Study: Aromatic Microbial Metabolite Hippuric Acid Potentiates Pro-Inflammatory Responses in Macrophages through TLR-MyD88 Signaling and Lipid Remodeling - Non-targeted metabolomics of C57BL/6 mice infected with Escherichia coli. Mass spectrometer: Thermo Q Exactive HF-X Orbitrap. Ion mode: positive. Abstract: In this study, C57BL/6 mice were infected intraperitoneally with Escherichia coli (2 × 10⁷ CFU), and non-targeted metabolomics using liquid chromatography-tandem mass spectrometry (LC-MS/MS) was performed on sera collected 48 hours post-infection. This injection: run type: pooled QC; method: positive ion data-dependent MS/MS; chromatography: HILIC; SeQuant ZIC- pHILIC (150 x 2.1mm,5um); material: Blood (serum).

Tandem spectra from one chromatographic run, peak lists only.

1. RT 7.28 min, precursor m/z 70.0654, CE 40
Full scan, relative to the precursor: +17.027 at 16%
{"peaks": [[68.0498, 2], [70.0654, 100]]}

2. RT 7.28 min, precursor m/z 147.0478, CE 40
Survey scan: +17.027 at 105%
{"peaks": [[51.0551, 39], [61.0110, 100], [91.0542, 79], [110.0572, 43], [119.0165, 58], [130.0289, 62]]}

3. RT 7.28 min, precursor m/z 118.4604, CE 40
{"peaks": [[55.0546, 10], [70.9096, 9], [72.0811, 100], [105.8604, 7]]}

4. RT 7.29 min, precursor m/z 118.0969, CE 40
{"peaks": [[55.0545, 9], [72.0810, 100], [72.8972, 4]]}

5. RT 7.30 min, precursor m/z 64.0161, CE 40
{"peaks": [[64.3295, 100]]}

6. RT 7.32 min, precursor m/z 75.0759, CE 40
{"peaks": [[58.0291, 1], [73.0601, 1], [75.0758, 100]]}

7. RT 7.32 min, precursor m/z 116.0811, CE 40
{"peaks": [[70.0654, 100]]}

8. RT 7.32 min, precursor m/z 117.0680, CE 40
{"peaks": [[70.0654, 27], [71.0687, 100], [72.0810, 20]]}

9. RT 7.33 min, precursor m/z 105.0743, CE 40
{"peaks": [[53.0388, 50], [56.9729, 47], [59.0688, 95], [77.0386, 66], [95.0493, 100]]}

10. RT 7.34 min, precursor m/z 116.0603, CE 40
{"peaks": [[70.0654, 100]]}

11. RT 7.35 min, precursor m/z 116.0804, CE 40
{"peaks": [[70.0654, 100]]}

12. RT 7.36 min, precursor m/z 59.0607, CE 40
{"peaks": [[51.8967, 1], [59.0607, 100]]}

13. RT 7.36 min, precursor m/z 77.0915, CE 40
{"peaks": [[59.0680, 100], [61.0647, 18], [77.0915, 89]]}

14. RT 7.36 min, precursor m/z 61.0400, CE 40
{"peaks": [[61.0400, 100]]}

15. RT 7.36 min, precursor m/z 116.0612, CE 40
{"peaks": [[70.0654, 100]]}

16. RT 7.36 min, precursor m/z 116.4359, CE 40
{"peaks": [[70.0654, 100], [71.0687, 6]]}

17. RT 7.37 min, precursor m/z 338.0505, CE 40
{"peaks": [[55.0547, 50], [57.0701, 43], [69.0702, 93], [81.0703, 53], [83.0856, 86], [88.0638, 57], [95.0859, 46], [97.1015, 70], [109.1008, 43], [135.1171, 49], [162.0521, 47], [303.2281, 40], [303.3069, 43], [321.3159, 100]]}

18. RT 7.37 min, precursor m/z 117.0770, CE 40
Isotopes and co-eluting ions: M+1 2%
{"peaks": [[70.0654, 28], [71.0687, 100], [72.0812, 7], [117.0746, 38]]}

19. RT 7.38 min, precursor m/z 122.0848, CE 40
{"peaks": [[75.0758, 100], [122.0849, 28]]}

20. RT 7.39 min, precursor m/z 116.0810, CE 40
{"peaks": [[70.0654, 100]]}

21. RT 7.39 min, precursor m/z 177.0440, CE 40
{"peaks": [[98.9845, 11], [121.0287, 8], [149.0238, 100], [158.9612, 34]]}

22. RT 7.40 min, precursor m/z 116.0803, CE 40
{"peaks": [[70.0654, 100]]}

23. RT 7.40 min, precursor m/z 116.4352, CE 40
{"peaks": [[70.0654, 100], [71.0687, 5]]}

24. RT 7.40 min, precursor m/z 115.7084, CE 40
{"peaks": [[70.0654, 100]]}

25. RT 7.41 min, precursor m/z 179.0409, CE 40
{"peaks": [[79.0548, 64], [119.0858, 49], [133.1017, 100], [161.1335, 63]]}

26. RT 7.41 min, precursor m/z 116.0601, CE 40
{"peaks": [[70.0654, 100]]}

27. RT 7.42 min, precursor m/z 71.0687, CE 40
{"peaks": [[69.0531, 1], [71.0687, 100]]}

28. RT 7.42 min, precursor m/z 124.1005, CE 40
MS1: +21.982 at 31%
{"peaks": [[75.0759, 58], [77.0915, 100], [96.0445, 10], [96.9445, 8]]}

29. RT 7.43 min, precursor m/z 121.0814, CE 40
{"peaks": [[74.0724, 69], [74.0787, 15], [75.0758, 100], [121.0808, 25]]}

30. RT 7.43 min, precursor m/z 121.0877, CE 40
{"peaks": [[74.0724, 66], [74.0786, 11], [75.0758, 100]]}
